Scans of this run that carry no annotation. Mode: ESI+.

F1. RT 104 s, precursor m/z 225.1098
94.067	17
95.053	14
149.092	16
151.105	20
171.038	22
190.994	12
192.055	3
198.056	10
204.024	17
207.026	11
219.074	15
225.110	100

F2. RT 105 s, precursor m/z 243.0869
91.054	25
109.029	26
155.069	100
161.013	25
165.038	16
166.054	16
166.124	30
167.076	17
173.071	22
179.074	18
181.027	24
181.051	41
193.007	20
193.057	23
207.043	15
207.139	16
225.036	16
240.007	16

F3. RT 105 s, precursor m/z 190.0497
144.052	5
162.051	34
163.049	5
171.131	2
173.080	9
190.054	100

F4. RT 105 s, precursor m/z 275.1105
85.043	17
93.072	19
128.065	15
151.057	18
161.038	15
163.077	16
184.134	13
192.133	15
195.081	15
207.054	19
228.163	19
232.081	14
246.996	16
256.117	17
257.106	17
257.971	16
269.089	19
275.111	100

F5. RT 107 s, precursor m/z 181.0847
105.037	10
109.070	6
109.101	4
113.955	7
121.066	10
132.990	8
137.051	11
139.071	6
141.940	9
142.031	8
159.969	10
165.088	11
177.971	7
181.081	100

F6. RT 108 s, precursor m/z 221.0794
163.075	100
176.123	71
179.068	65
219.039	82

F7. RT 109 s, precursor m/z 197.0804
91.054	15
93.067	19
95.090	14
105.027	22
150.103	14
151.082	13
153.092	11
160.994	22
165.017	13
179.048	18
179.066	21
197.078	100

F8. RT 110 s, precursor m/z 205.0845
95.064	100
95.097	26
105.061	41
158.072	73
189.113	66
192.025	54

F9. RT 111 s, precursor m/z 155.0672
95.042	12
112.085	15
119.090	9
131.973	14
139.081	16
155.066	100

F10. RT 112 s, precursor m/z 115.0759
97.069	9
115.075	100

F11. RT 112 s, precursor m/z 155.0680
95.049	16
95.087	5
98.861	14
105.037	12
108.050	4
109.105	17
123.050	11
127.049	15
155.065	100

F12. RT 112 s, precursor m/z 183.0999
81.047	5
97.067	7
99.048	7
109.099	5
120.916	4
123.083	8
125.053	5
126.062	6
133.019	5
134.030	4
138.051	7
155.103	6
159.974	6
165.062	19
165.096	30
166.050	5
166.099	6
183.098	100

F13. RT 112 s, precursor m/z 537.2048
173.075	4
175.026	4
224.038	3
225.110	14
229.054	3
234.084	2
274.084	3
291.071	3
321.944	4
325.192	3
335.137	3
337.041	6
337.106	100
337.175	4
338.059	3
338.110	18
365.149	4
440.190	3

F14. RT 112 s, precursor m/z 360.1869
105.038	16
140.035	19
163.014	15
163.077	100
164.081	24
165.988	16
177.056	17
183.086	13
183.101	15
199.090	41
205.047	15
205.085	15
212.978	14
223.098	14
231.088	16
239.066	18
297.167	20
340.158	16

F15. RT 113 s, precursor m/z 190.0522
115.042	24
129.105	7
162.055	61
172.135	9
173.097	9
177.006	3
181.050	8
190.051	100

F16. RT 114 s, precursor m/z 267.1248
95.075	18
107.093	15
113.964	19
116.969	28
125.094	17
127.069	21
133.089	17
137.097	20
151.083	18
165.055	23
169.047	19
225.078	16
231.095	17
249.162	18
250.077	22
253.185	23
265.238	15
267.128	100

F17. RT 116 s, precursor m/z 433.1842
154.060	5
200.068	3
210.072	4
215.112	5
222.995	3
223.061	9
223.094	36
225.098	5
227.093	3
233.012	4
233.081	100
234.081	16
235.073	6
261.118	6
281.120	4
315.089	3
335.054	3
414.152	4

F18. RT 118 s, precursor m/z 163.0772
105.026	14
106.039	9
163.079	100

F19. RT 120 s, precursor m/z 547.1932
149.065	2
177.090	2
233.082	16
234.078	3
247.055	2
267.018	3
275.057	2
285.195	2
335.014	2
337.104	100
338.109	16
349.126	3
355.199	2
373.160	2

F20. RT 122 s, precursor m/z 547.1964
190.119	3
190.139	4
209.085	2
217.044	2
232.957	2
232.985	2
233.080	17
234.078	4
336.997	3
337.105	100
338.111	16
399.047	2
403.119	3

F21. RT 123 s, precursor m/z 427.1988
121.050	8
147.084	6
160.984	7
169.059	7
175.079	11
190.142	7
199.109	9
199.834	7
211.101	9
225.077	17
226.077	8
247.122	11
248.110	6
265.073	6
265.144	100
266.147	28
425.084	7
425.166	9

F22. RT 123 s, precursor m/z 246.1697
98.061	27
113.008	15
123.083	33
170.118	19
172.094	20
173.015	21
185.059	15
186.117	25
187.100	21
217.032	15
223.062	16
228.062	15
228.141	15
228.162	28
235.033	14
235.077	20
244.182	17
246.167	100

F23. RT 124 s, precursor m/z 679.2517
337.107	44
338.105	7
339.097	3
365.135	100
366.142	21
367.147	3
467.181	3

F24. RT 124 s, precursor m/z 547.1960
233.081	10
233.154	2
235.091	2
255.094	2
296.155	2
303.091	19
304.091	2
337.008	2
337.103	100
338.105	15
339.122	3
355.068	2
365.132	5
387.133	2
435.071	2
435.135	12
544.187	2

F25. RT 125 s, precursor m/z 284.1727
89.057	59
112.087	20
129.095	19
133.087	100
145.077	21
150.986	22
177.114	93
197.103	24
197.181	20
221.013	21
221.132	23
239.145	32
243.036	21
247.242	40
265.143	24
265.249	24
267.164	22
284.172	54

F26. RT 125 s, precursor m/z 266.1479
117.062	71
125.137	65
133.044	73
140.107	61
145.015	76
157.086	96
159.064	96
187.121	91
190.122	57
192.921	67
205.111	61
217.027	89
219.081	72
221.138	67
226.077	68
229.112	100
248.125	95
249.135	68

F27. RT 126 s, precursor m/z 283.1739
105.019	47
121.107	40
123.105	52
127.075	46
139.113	39
143.111	39
163.152	100
167.059	40
177.117	96
181.191	44
195.120	57
198.083	52
217.119	40
247.244	48
263.250	45
264.228	42
265.250	68
267.164	81

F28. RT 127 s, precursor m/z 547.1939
232.143	2
233.081	13
299.093	2
331.103	2
337.020	3
337.105	100
338.106	17
339.118	4
349.129	6

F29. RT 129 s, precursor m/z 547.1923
137.066	3
233.009	2
233.076	13
234.081	4
249.108	3
336.993	2
337.104	100
338.116	11
339.113	3
369.107	2

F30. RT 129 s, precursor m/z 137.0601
91.049	11
137.062	100

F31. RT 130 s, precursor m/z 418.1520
93.074	7
116.070	13
151.038	22
163.077	8
185.083	16
193.052	13
209.070	9
210.100	7
217.089	8
223.090	7
231.055	8
233.085	15
303.086	100
304.053	7
304.093	33
305.086	8
338.022	8
354.007	9

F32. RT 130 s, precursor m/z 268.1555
97.103	42
100.048	24
138.104	20
144.055	26
153.095	20
176.026	33
181.068	17
204.076	20
205.066	19
209.122	20
214.053	21
242.191	28
249.113	100
249.170	27
250.102	20
250.127	32
251.088	20
252.127	18

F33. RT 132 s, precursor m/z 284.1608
95.087	32
114.070	100
151.144	24
167.148	21
177.081	22
193.130	20
197.000	20
199.184	27
209.058	21
209.191	20
240.046	25
249.150	20
261.055	29
265.168	44
265.255	37
266.171	29
267.162	21
282.165	24

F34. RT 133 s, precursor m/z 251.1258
96.089	100
109.065	62
112.090	76
163.066	75
195.038	70
197.126	59
197.804	25
203.095	51
207.072	70
222.138	66
231.055	65
231.098	61
233.165	63
235.742	24

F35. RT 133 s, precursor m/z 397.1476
123.078	6
163.079	9
170.070	7
185.080	9
209.077	100
210.065	11
210.083	19
211.091	9
213.113	7
234.060	6
234.088	11
234.991	7
235.104	9
237.101	6
241.079	6
272.125	6
352.193	11
397.150	79

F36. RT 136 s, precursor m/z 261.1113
93.073	6
121.106	9
146.042	22
147.104	7
153.129	7
167.098	8
179.112	7
184.082	7
184.134	20
196.112	8
212.133	7
225.152	6
228.135	7
235.070	6
242.176	7
244.117	8
259.075	6
261.111	100

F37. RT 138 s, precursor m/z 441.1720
149.067	15
181.060	11
187.087	11
197.086	11
206.141	15
207.135	20
209.078	11
233.075	59
234.086	14
239.123	11
240.075	13
255.079	11
259.025	19
281.088	15
336.104	14
414.107	11
439.154	17
441.171	100

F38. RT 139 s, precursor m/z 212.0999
95.044	8
99.037	14
99.061	8
105.034	75
107.047	9
109.067	16
123.044	8
149.061	100
150.049	11
151.068	8
151.114	25
153.089	39
169.130	23
170.113	13
181.052	8
193.092	16
193.127	15
195.100	14

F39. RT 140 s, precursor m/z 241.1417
95.047	3
98.977	4
113.095	4
123.082	3
126.055	3
161.125	3
178.120	5
182.091	3
206.079	4
206.113	3
207.141	4
222.119	4
223.024	3
223.120	5
225.123	5
225.149	3
228.041	4
241.142	100

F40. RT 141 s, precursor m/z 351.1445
173.057	21
192.082	23
205.090	14
212.108	13
218.095	13
224.089	15
239.103	22
255.100	23
283.093	100
303.121	17
304.124	14
315.064	17
315.121	63
316.125	17
333.141	63
334.129	14
349.182	64
351.145	81

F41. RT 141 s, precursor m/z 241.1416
102.951	4
119.065	5
125.075	6
125.102	4
149.084	5
161.102	7
167.108	5
169.085	5
179.096	6
183.040	4
183.106	6
205.132	6
207.133	5
223.097	6
224.089	4
225.115	5
231.086	5
241.141	100

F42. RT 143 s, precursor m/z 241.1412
95.085	53
105.037	63
123.089	50
127.146	70
131.072	55
149.093	61
162.136	66
164.075	69
178.057	54
180.136	61
194.077	61
199.092	58
207.142	100
210.044	51
217.071	54
225.067	83
228.074	55
236.088	75

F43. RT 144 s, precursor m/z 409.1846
124.049	3
203.067	3
203.115	2
209.077	14
211.100	2
214.123	3
223.109	3
228.160	2
239.084	3
241.153	2
267.136	4
283.062	2
305.115	3
311.098	3
325.135	4
407.122	4
407.192	9
409.185	100

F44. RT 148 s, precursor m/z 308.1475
94.066	22
111.074	28
138.045	38
171.001	24
179.054	34
203.091	38
233.108	22
234.014	22
251.197	27
259.009	28
266.076	22
270.188	26
276.157	20
288.158	26
289.109	24
290.102	25
306.038	23
308.149	100

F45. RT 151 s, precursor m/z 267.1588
96.079	46
128.066	89
129.072	40
153.085	36
161.055	44
184.950	39
187.027	54
201.049	43
227.065	56
231.077	62
233.126	44
234.114	42
239.167	43
249.077	50
249.117	39
250.150	38
250.225	56
251.131	100

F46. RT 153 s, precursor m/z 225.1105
87.047	8
125.053	7
125.095	11
138.044	8
139.084	7
139.104	6
153.055	8
161.096	8
163.069	7
181.101	8
185.106	7
191.135	7
197.100	6
207.146	11
208.034	8
208.143	6
209.116	13
225.109	100

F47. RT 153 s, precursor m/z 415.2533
89.062	17
133.085	86
147.009	13
177.111	57
178.114	11
195.126	12
221.150	23
222.130	12
227.094	13
233.065	17
284.093	11
327.204	18
343.125	15
371.220	13
378.195	14
413.200	17
413.232	15
415.249	100

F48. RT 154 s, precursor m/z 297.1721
95.047	36
133.100	33
153.094	41
171.026	36
208.113	32
225.075	35
233.152	36
251.136	36
252.147	48
268.147	33
277.189	41
279.079	54
279.125	53
279.173	100
281.170	37
284.090	48
295.051	36
295.125	52

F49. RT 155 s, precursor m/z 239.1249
99.024	12
99.044	13
105.038	27
119.078	13
138.052	12
163.076	100
164.083	16
179.107	13
179.156	31
187.107	12
188.927	18
194.080	22
194.129	12
206.046	15
221.118	15
223.090	22
223.136	24
239.122	90

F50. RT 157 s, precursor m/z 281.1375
95.085	6
111.080	5
135.049	6
139.079	6
157.077	13
175.099	17
194.053	5
195.038	5
210.119	5
213.051	11
214.047	6
227.132	6
231.056	10
247.230	9
249.062	25
265.142	6
279.035	5
281.133	100

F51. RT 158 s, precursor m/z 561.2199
213.036	29
231.016	14
231.055	51
249.069	58
301.106	18
316.134	17
323.099	14
328.280	14
329.052	15
337.015	22
337.098	94
351.123	14
353.161	17
387.130	100
388.140	40
389.135	18
405.156	14
559.169	15

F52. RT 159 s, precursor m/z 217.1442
93.058	32
97.066	14
105.050	26
125.095	28
142.097	15
147.042	23
164.032	27
173.119	23
179.074	21
189.085	16
190.118	22
191.022	26
199.112	18
201.124	29
211.087	15
214.997	19
215.125	17
217.146	100

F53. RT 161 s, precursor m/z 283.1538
97.067	42
102.063	36
125.063	39
137.097	40
137.133	43
154.141	36
183.102	82
198.091	49
207.103	77
209.087	43
235.091	63
246.125	41
264.122	38
265.076	58
265.109	100
281.053	43
281.097	66
281.136	70

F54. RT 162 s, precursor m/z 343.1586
105.035	13
125.080	4
163.075	100
164.079	15
168.060	6
175.058	4
181.051	38
181.083	13
182.047	4
183.064	7
183.093	12
233.072	6
301.984	4
324.200	5
325.087	7
341.147	6
341.169	6
341.194	5

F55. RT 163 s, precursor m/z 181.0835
91.058	3
95.053	2
108.020	5
111.045	4
123.041	3
135.082	3
135.115	3
139.106	3
151.074	2
154.125	4
159.113	1
159.824	1
159.978	4
163.080	3
163.113	4
164.063	3
181.083	100

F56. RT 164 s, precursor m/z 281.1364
109.076	78
111.099	53
129.090	52
139.090	54
142.018	61
145.106	95
165.075	56
167.066	61
181.084	62
199.042	66
224.097	63
241.220	51
247.134	63
261.178	63
262.188	60
264.183	56
265.144	100
279.115	57

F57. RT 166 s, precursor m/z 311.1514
86.096	32
95.062	54
112.091	50
133.080	36
167.047	35
182.080	34
193.132	46
194.133	32
198.124	39
211.078	65
219.190	40
263.232	36
265.130	34
275.152	31
293.187	99
295.133	96
309.145	100
309.192	47

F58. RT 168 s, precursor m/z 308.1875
97.067	15
99.044	10
105.036	12
108.087	14
161.092	11
174.986	10
181.052	11
197.081	11
219.173	11
225.128	12
244.158	12
261.110	15
266.046	11
275.141	15
289.083	10
289.132	14
290.165	22
308.186	100

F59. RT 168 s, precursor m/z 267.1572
99.047	13
112.086	7
121.104	9
139.111	11
167.107	8
170.101	7
203.039	9
207.133	10
211.002	7
231.095	7
231.137	10
233.157	8
249.112	27
249.144	20
250.113	10
251.112	8
265.144	12
267.155	100

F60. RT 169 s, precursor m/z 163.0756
103.053	9
105.035	100
118.051	9
118.072	19
146.049	7
152.087	5
163.079	62

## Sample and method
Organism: Homo sapiens
Mass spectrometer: maXis
This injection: clinical group: deceased; extract: 80% methanol; treatment: decomposition of donor body outdoors; method: reverse phase C18, positive ESI, maXis II; material: skin swab
Project: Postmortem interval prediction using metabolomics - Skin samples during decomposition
